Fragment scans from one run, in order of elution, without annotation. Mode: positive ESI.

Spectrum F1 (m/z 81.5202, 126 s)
m/e | 79.018
RelativeIntensity | 100

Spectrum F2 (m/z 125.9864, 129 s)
m/e | 84.959 | 110.999 | 111.152 | 115.982 | 124.027 | 125.987
RelativeIntensity | 100 | 66 | 13 | 53 | 17 | 52

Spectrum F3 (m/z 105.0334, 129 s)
m/e | 90.528 | 96.537 | 96.605 | 105.035
RelativeIntensity | 53 | 59 | 6 | 100

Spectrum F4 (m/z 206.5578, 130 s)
m/e | 81.070 | 101.983 | 105.034 | 125.985 | 141.979 | 160.989 | 160.994 | 161.004 | 174.029 | 175.062 | 180.013 | 181.020 | 186.038 | 187.056 | 195.008 | 195.049 | 195.075 | 198.133
RelativeIntensity | 40 | 25 | 50 | 39 | 26 | 65 | 33 | 40 | 40 | 27 | 35 | 27 | 26 | 28 | 42 | 100 | 30 | 36

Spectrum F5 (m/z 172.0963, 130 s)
m/e | 87.047 | 90.902 | 95.021 | 95.081 | 111.045 | 114.097 | 127.117 | 130.086 | 132.007 | 141.061 | 147.029 | 148.022 | 148.981 | 149.100 | 151.065 | 155.107 | 160.044 | 172.094
RelativeIntensity | 48 | 40 | 50 | 45 | 45 | 39 | 40 | 43 | 43 | 37 | 52 | 40 | 40 | 44 | 52 | 47 | 64 | 100

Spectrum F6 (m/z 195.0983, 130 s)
m/e | 98.954 | 105.032 | 109.956 | 111.935 | 115.023 | 116.965 | 119.049 | 123.984 | 130.965 | 131.001 | 135.049 | 149.968 | 153.948 | 163.030 | 183.083 | 184.125 | 185.055 | 195.098
RelativeIntensity | 19 | 26 | 18 | 18 | 22 | 22 | 27 | 21 | 49 | 30 | 24 | 19 | 21 | 25 | 21 | 21 | 25 | 100

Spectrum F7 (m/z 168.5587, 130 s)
m/e | 80.946 | 84.961 | 105.032 | 118.040 | 126.953 | 126.975 | 134.996 | 135.072 | 143.995 | 144.963 | 146.978 | 149.010 | 149.943 | 151.095 | 155.067 | 155.107 | 157.015 | 158.040
RelativeIntensity | 96 | 61 | 88 | 56 | 60 | 56 | 99 | 49 | 51 | 100 | 72 | 50 | 65 | 48 | 70 | 74 | 65 | 54

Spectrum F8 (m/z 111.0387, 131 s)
m/e | 79.018 | 88.023 | 91.024 | 97.012 | 97.029 | 99.014
RelativeIntensity | 51 | 53 | 39 | 29 | 100 | 87

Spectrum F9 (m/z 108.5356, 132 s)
m/e | 76.998 | 86.027 | 87.005 | 88.024 | 90.947 | 98.017 | 106.032
RelativeIntensity | 45 | 62 | 100 | 64 | 38 | 53 | 51

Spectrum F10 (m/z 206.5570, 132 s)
m/e | 105.034 | 117.004 | 121.073 | 123.050 | 125.992 | 144.114 | 160.996 | 162.004 | 164.032 | 171.047 | 173.052 | 179.001 | 183.974 | 188.096 | 195.048 | 197.012 | 198.094 | 204.056
RelativeIntensity | 100 | 49 | 39 | 39 | 44 | 25 | 44 | 52 | 44 | 60 | 21 | 65 | 31 | 48 | 59 | 67 | 33 | 60

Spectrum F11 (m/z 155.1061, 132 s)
m/e | 97.067 | 98.096 | 98.976 | 99.079 | 101.030 | 105.038 | 109.101 | 113.057 | 113.965 | 130.983 | 136.943 | 144.048 | 145.020 | 155.105
RelativeIntensity | 65 | 52 | 41 | 46 | 70 | 54 | 63 | 52 | 100 | 37 | 53 | 66 | 32 | 100

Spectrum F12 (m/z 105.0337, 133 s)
m/e | 80.993 | 88.024 | 92.997 | 97.025 | 105.036
RelativeIntensity | 36 | 44 | 49 | 38 | 100

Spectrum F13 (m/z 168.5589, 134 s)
m/e | 84.957 | 85.964 | 98.956 | 102.976 | 105.032 | 107.961 | 109.062 | 110.004 | 116.967 | 123.083 | 126.955 | 133.960 | 144.958 | 149.964 | 150.014 | 154.968 | 157.049 | 166.055
RelativeIntensity | 42 | 42 | 100 | 52 | 41 | 41 | 43 | 45 | 44 | 45 | 47 | 52 | 39 | 73 | 38 | 47 | 46 | 39

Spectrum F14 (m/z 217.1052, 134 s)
m/e | 105.033 | 128.988 | 150.985 | 156.109 | 160.046 | 160.989 | 176.929 | 185.065 | 194.943 | 195.008 | 195.052 | 195.086 | 196.050 | 198.077 | 198.158 | 209.059 | 215.017 | 217.106
RelativeIntensity | 79 | 57 | 46 | 43 | 40 | 70 | 41 | 39 | 45 | 49 | 50 | 37 | 58 | 44 | 49 | 46 | 48 | 100

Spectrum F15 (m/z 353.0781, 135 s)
m/e | 97.100 | 181.095 | 184.079 | 253.045 | 267.061 | 285.062 | 295.191 | 296.856 | 305.979 | 312.036 | 313.062 | 313.206 | 330.927 | 331.209 | 333.693 | 351.194 | 351.222 | 353.077
RelativeIntensity | 63 | 73 | 72 | 63 | 71 | 50 | 59 | 50 | 100 | 60 | 51 | 77 | 46 | 55 | 67 | 51 | 44 | 48

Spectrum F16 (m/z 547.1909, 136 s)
m/e | 163.071 | 233.080 | 235.082 | 267.048 | 337.106 | 338.110 | 373.201 | 406.911 | 407.054 | 415.296 | 423.918 | 431.074 | 437.051 | 462.320 | 505.964 | 524.498 | 539.488 | 545.276
RelativeIntensity | 16 | 17 | 19 | 15 | 100 | 85 | 15 | 16 | 16 | 15 | 21 | 15 | 19 | 25 | 15 | 15 | 20 | 19

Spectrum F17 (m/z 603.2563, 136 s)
m/e | 105.031 | 149.058 | 261.105 | 283.122 | 286.036 | 302.069 | 310.114 | 337.104 | 348.033 | 355.011 | 365.134 | 365.196 | 366.138 | 411.121 | 433.857 | 435.079 | 444.096 | 543.267
RelativeIntensity | 11 | 11 | 43 | 12 | 11 | 11 | 11 | 16 | 16 | 10 | 100 | 11 | 14 | 11 | 13 | 12 | 11 | 11

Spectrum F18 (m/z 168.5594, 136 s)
m/e | 80.944 | 84.955 | 97.014 | 98.972 | 105.031 | 105.959 | 110.060 | 115.008 | 123.081 | 125.087 | 142.060 | 146.033 | 149.966 | 151.073 | 152.039 | 154.973 | 157.933 | 163.025
RelativeIntensity | 57 | 81 | 57 | 60 | 63 | 76 | 53 | 82 | 68 | 56 | 63 | 74 | 100 | 56 | 57 | 88 | 61 | 67

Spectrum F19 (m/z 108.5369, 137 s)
m/e | 87.001 | 96.006 | 97.000 | 97.022 | 100.035
RelativeIntensity | 96 | 100 | 26 | 63 | 85

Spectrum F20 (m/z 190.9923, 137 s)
m/e | 105.978 | 121.968 | 125.984 | 130.085 | 132.062 | 138.981 | 139.980 | 141.998 | 148.094 | 149.963 | 161.933 | 165.198 | 167.979 | 168.978 | 169.975 | 170.979 | 179.059 | 184.123
RelativeIntensity | 19 | 29 | 20 | 56 | 20 | 15 | 26 | 19 | 17 | 33 | 17 | 19 | 100 | 17 | 15 | 18 | 15 | 20

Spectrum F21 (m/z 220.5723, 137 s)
m/e | 97.989 | 105.033 | 106.051 | 141.090 | 160.990 | 163.073 | 173.018 | 175.080 | 177.975 | 187.026 | 193.021 | 197.017 | 197.043 | 200.001 | 201.065 | 203.097 | 204.056 | 218.075
RelativeIntensity | 62 | 100 | 54 | 52 | 48 | 59 | 57 | 69 | 50 | 57 | 73 | 98 | 73 | 50 | 60 | 55 | 66 | 73

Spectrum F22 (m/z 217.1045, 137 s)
m/e | 105.036 | 112.957 | 145.078 | 158.086 | 158.909 | 160.993 | 166.052 | 171.107 | 171.961 | 176.063 | 180.002 | 189.027 | 191.011 | 192.951 | 195.050 | 200.071 | 207.055 | 217.108
RelativeIntensity | 52 | 34 | 30 | 29 | 44 | 35 | 37 | 32 | 29 | 29 | 29 | 37 | 30 | 35 | 100 | 46 | 34 | 76

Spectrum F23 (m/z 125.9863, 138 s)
m/e | 81.070 | 84.960 | 88.022 | 102.019 | 102.974 | 102.990 | 108.056 | 113.029 | 113.095 | 115.050 | 116.963 | 125.987
RelativeIntensity | 17 | 100 | 23 | 13 | 17 | 17 | 18 | 21 | 17 | 15 | 17 | 16

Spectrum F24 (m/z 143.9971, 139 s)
m/e | 79.054 | 84.041 | 84.959 | 85.031 | 89.025 | 97.100 | 101.094 | 102.100 | 104.010 | 106.036 | 109.998 | 122.019 | 125.985 | 129.986 | 130.045 | 131.945 | 141.989 | 143.994
RelativeIntensity | 48 | 53 | 100 | 23 | 62 | 37 | 55 | 37 | 54 | 54 | 31 | 56 | 56 | 34 | 41 | 46 | 66 | 37

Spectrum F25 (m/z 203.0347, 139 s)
m/e | 97.988 | 130.086 | 143.999 | 157.017 | 158.070 | 162.006 | 163.002 | 171.037 | 171.065 | 175.117 | 177.067 | 180.015 | 185.117 | 188.129 | 189.982 | 191.086 | 199.058
RelativeIntensity | 5 | 40 | 32 | 24 | 37 | 100 | 37 | 16 | 16 | 22 | 28 | 32 | 39 | 35 | 16 | 21 | 24

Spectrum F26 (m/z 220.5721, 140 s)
m/e | 105.033 | 119.019 | 159.087 | 160.991 | 163.074 | 164.088 | 179.006 | 180.996 | 181.041 | 191.017 | 196.982 | 204.056 | 209.066 | 210.076 | 210.947 | 211.016 | 215.029 | 219.070
RelativeIntensity | 100 | 50 | 43 | 43 | 41 | 36 | 50 | 36 | 36 | 43 | 50 | 43 | 87 | 46 | 59 | 45 | 43 | 51

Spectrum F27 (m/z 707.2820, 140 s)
m/e | 257.081 | 291.045 | 336.867 | 365.136 | 365.194 | 366.140 | 367.146 | 381.058 | 385.129 | 435.109 | 455.107 | 465.065 | 550.059 | 609.508 | 630.038 | 635.700 | 636.502 | 649.631
RelativeIntensity | 21 | 17 | 23 | 100 | 20 | 43 | 22 | 22 | 19 | 22 | 18 | 18 | 17 | 21 | 22 | 23 | 18 | 21

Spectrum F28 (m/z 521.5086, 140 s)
m/e | 161.001 | 247.053 | 267.055 | 321.209 | 337.119 | 372.077 | 382.002 | 404.405 | 434.089 | 439.449 | 475.499 | 488.159 | 494.434 | 498.497 | 507.497 | 510.972 | 511.152 | 519.162
RelativeIntensity | 38 | 39 | 35 | 33 | 48 | 35 | 42 | 41 | 36 | 38 | 36 | 34 | 40 | 36 | 100 | 39 | 42 | 38

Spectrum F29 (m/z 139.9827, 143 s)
m/e | 81.953 | 82.027 | 95.914 | 97.061 | 98.962 | 98.985 | 111.024 | 116.967 | 117.960 | 118.960 | 120.040 | 121.972 | 121.993 | 123.876 | 129.047 | 135.053 | 138.050 | 139.983
RelativeIntensity | 22 | 52 | 22 | 27 | 39 | 28 | 33 | 16 | 9 | 17 | 36 | 54 | 24 | 5 | 38 | 20 | 33 | 100

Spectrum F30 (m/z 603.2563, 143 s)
m/e | 91.888 | 149.063 | 179.006 | 187.072 | 261.106 | 262.113 | 264.132 | 323.011 | 337.105 | 365.137 | 366.133 | 367.131 | 375.918 | 395.486 | 459.930 | 477.256 | 490.300 | 530.777
RelativeIntensity | 20 | 23 | 19 | 20 | 27 | 19 | 18 | 19 | 23 | 100 | 34 | 18 | 26 | 18 | 19 | 22 | 19 | 20

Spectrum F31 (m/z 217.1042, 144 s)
m/e | 83.047 | 97.078 | 105.032 | 158.086 | 160.992 | 175.062 | 178.071 | 179.001 | 181.089 | 194.940 | 195.051 | 197.021 | 197.085 | 199.021 | 201.077 | 204.053 | 204.096 | 217.104
RelativeIntensity | 17 | 26 | 51 | 23 | 24 | 17 | 18 | 71 | 22 | 16 | 54 | 18 | 16 | 17 | 20 | 22 | 20 | 100

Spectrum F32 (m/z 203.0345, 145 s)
m/e | 97.992 | 100.025 | 101.947 | 105.034 | 126.967 | 130.085 | 137.129 | 139.911 | 143.999 | 144.102 | 155.105 | 159.084 | 162.006 | 162.995 | 165.978 | 171.052 | 192.071 | 196.070
RelativeIntensity | 37 | 39 | 39 | 45 | 46 | 48 | 37 | 34 | 71 | 33 | 34 | 41 | 100 | 34 | 38 | 49 | 49 | 50

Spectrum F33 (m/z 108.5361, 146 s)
m/e | 87.003 | 88.026 | 97.518 | 98.025 | 98.513 | 99.223 | 103.823
RelativeIntensity | 39 | 52 | 32 | 12 | 100 | 16 | 12

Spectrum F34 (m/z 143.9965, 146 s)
m/e | 84.047 | 84.961 | 88.077 | 99.049 | 104.007 | 105.032 | 107.085 | 114.957 | 121.966 | 122.020 | 125.098 | 125.988 | 126.917 | 131.964 | 132.046 | 133.976 | 142.064 | 143.998
RelativeIntensity | 58 | 57 | 72 | 64 | 100 | 30 | 36 | 41 | 47 | 56 | 46 | 64 | 40 | 59 | 43 | 51 | 66 | 47

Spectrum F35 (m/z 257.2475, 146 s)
m/e | 105.033 | 115.082 | 117.092 | 126.047 | 142.988 | 163.077 | 169.058 | 169.102 | 186.027 | 197.149 | 198.045 | 206.004 | 206.072 | 228.073 | 232.929 | 239.149 | 240.127 | 257.247
RelativeIntensity | 39 | 32 | 33 | 49 | 40 | 100 | 37 | 40 | 34 | 54 | 33 | 33 | 31 | 46 | 35 | 32 | 31 | 32

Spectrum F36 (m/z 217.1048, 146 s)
m/e | 101.062 | 116.999 | 139.115 | 140.041 | 141.104 | 160.996 | 173.008 | 177.077 | 178.999 | 180.005 | 194.085 | 195.047 | 197.016 | 198.007 | 200.105 | 204.139 | 210.964 | 217.104
RelativeIntensity | 19 | 12 | 15 | 13 | 13 | 14 | 14 | 18 | 14 | 15 | 21 | 26 | 13 | 17 | 14 | 15 | 15 | 100

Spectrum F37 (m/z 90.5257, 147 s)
m/e | 79.018 | 79.058 | 88.024
RelativeIntensity | 51 | 5 | 100

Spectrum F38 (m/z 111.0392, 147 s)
m/e | 79.019 | 87.002 | 88.024 | 93.023 | 97.028 | 98.027 | 98.960 | 99.016 | 99.128 | 100.029 | 104.999 | 107.021
RelativeIntensity | 43 | 100 | 71 | 41 | 88 | 43 | 34 | 100 | 19 | 48 | 29 | 70

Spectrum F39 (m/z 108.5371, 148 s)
m/e | 87.005 | 89.010 | 91.029 | 95.030 | 96.008 | 98.015
RelativeIntensity | 100 | 46 | 9 | 45 | 33 | 37

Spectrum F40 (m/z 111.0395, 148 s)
m/e | 77.999 | 86.019 | 87.018 | 88.021 | 97.027 | 99.012 | 99.880 | 100.135 | 101.046 | 107.021 | 108.017 | 109.028
RelativeIntensity | 40 | 52 | 57 | 100 | 54 | 42 | 25 | 30 | 45 | 44 | 52 | 90

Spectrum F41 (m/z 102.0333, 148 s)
m/e | 79.018 | 80.952 | 84.960 | 88.023 | 91.025 | 97.028 | 100.025
RelativeIntensity | 100 | 11 | 8 | 72 | 9 | 29 | 8

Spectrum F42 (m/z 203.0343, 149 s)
m/e | 84.960 | 97.991 | 101.062 | 130.087 | 143.999 | 144.101 | 160.987 | 162.005 | 163.001 | 163.109 | 164.963 | 170.120 | 171.094 | 174.090 | 178.996 | 180.015 | 189.131 | 196.062
RelativeIntensity | 63 | 45 | 89 | 82 | 81 | 47 | 58 | 73 | 45 | 65 | 47 | 53 | 56 | 100 | 66 | 61 | 58 | 52

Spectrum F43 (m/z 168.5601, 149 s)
m/e | 78.041 | 93.039 | 105.033 | 109.074 | 112.995 | 116.971 | 125.058 | 125.083 | 125.988 | 128.015 | 139.043 | 144.098 | 144.959 | 147.043 | 151.100 | 156.054 | 157.057 | 166.052
RelativeIntensity | 72 | 77 | 69 | 61 | 91 | 86 | 60 | 61 | 72 | 73 | 72 | 65 | 63 | 100 | 83 | 85 | 74 | 76

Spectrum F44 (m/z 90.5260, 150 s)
m/e | 79.019 | 80.035 | 88.023
RelativeIntensity | 100 | 34 | 72

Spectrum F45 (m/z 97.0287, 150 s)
m/e | 96.517 | 97.406
RelativeIntensity | 100 | 5

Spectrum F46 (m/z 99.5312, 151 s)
m/e | 85.428 | 87.005 | 97.026 | 97.047 | 99.533
RelativeIntensity | 5 | 57 | 55 | 14 | 100

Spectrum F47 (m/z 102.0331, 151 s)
m/e | 79.017 | 80.015 | 84.960 | 85.034 | 86.027 | 88.023 | 88.045 | 89.046 | 91.026 | 95.120 | 97.029 | 100.033
RelativeIntensity | 100 | 14 | 13 | 10 | 10 | 95 | 13 | 5 | 10 | 9 | 53 | 13

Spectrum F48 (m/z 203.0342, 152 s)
m/e | 84.961 | 91.056 | 97.100 | 97.987 | 105.033 | 130.086 | 135.993 | 142.053 | 143.994 | 144.989 | 162.010 | 162.052 | 168.049 | 172.091 | 181.143 | 188.126 | 194.082 | 195.066
RelativeIntensity | 87 | 72 | 33 | 35 | 46 | 43 | 38 | 38 | 79 | 35 | 100 | 42 | 64 | 56 | 53 | 43 | 53 | 45

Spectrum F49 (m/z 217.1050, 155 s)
m/e | 105.035 | 116.997 | 122.982 | 130.007 | 140.993 | 157.077 | 160.992 | 167.051 | 176.015 | 177.043 | 181.036 | 188.134 | 189.027 | 194.068 | 195.049 | 204.053 | 206.058 | 217.103
RelativeIntensity | 37 | 15 | 13 | 19 | 16 | 13 | 35 | 15 | 13 | 16 | 17 | 16 | 13 | 13 | 28 | 15 | 17 | 100

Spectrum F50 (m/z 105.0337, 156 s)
m/e | 77.036 | 81.016 | 90.019 | 95.046 | 99.029 | 99.045 | 105.035
RelativeIntensity | 42 | 46 | 45 | 40 | 50 | 8 | 100

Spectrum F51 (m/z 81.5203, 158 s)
m/e | 79.019
RelativeIntensity | 100

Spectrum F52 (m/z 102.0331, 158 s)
m/e | 76.875 | 79.021 | 79.061 | 83.004 | 84.955 | 88.023 | 91.028 | 97.027
RelativeIntensity | 30 | 55 | 10 | 10 | 26 | 100 | 31 | 11

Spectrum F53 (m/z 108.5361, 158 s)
m/e | 87.006 | 96.006 | 97.027 | 99.948
RelativeIntensity | 100 | 18 | 68 | 56

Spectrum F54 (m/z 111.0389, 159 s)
m/e | 79.020 | 87.009 | 88.022 | 90.013 | 90.970 | 91.044 | 96.008 | 97.026 | 99.012 | 100.034 | 106.038 | 107.879 | 109.021
RelativeIntensity | 51 | 42 | 100 | 48 | 29 | 12 | 46 | 46 | 28 | 61 | 37 | 32 | 66

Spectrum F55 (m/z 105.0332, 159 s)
m/e | 99.021 | 101.993 | 105.035
RelativeIntensity | 28 | 23 | 100

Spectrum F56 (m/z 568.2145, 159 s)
m/e | 172.095 | 225.119 | 247.087 | 251.138 | 254.101 | 295.194 | 337.103 | 338.102 | 339.123 | 366.152 | 404.496 | 436.486 | 446.899 | 464.083 | 489.112 | 509.158 | 531.304 | 560.394
RelativeIntensity | 32 | 17 | 19 | 20 | 26 | 17 | 100 | 42 | 18 | 20 | 18 | 20 | 19 | 24 | 19 | 19 | 18 | 20

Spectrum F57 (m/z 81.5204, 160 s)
m/e | 79.019 | 79.520
RelativeIntensity | 100 | 97

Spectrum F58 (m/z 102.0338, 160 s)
m/e | 79.017 | 84.960 | 88.022 | 97.023 | 100.029
RelativeIntensity | 93 | 16 | 100 | 18 | 22

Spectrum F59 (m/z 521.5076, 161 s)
m/e | 144.984 | 229.088 | 248.922 | 261.987 | 281.133 | 332.803 | 337.093 | 337.124 | 354.045 | 365.130 | 371.904 | 412.735 | 422.944 | 434.089 | 451.986 | 498.494 | 508.002 | 508.991
RelativeIntensity | 53 | 61 | 46 | 55 | 81 | 55 | 89 | 59 | 48 | 83 | 49 | 55 | 70 | 89 | 49 | 100 | 47 | 50

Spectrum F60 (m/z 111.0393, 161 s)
m/e | 78.002 | 79.015 | 88.020 | 97.027 | 99.010 | 99.892 | 100.035
RelativeIntensity | 89 | 61 | 65 | 92 | 74 | 45 | 100

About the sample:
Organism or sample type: Homo sapiens
Mass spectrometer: maXis (Bruker Daltonics maXis series)
Preparation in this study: Stool swab extraction in 96-well plates; C18 reversed-phase LC-MS/MS, positive mode, maXis QTOF.
Material: human stool
Title: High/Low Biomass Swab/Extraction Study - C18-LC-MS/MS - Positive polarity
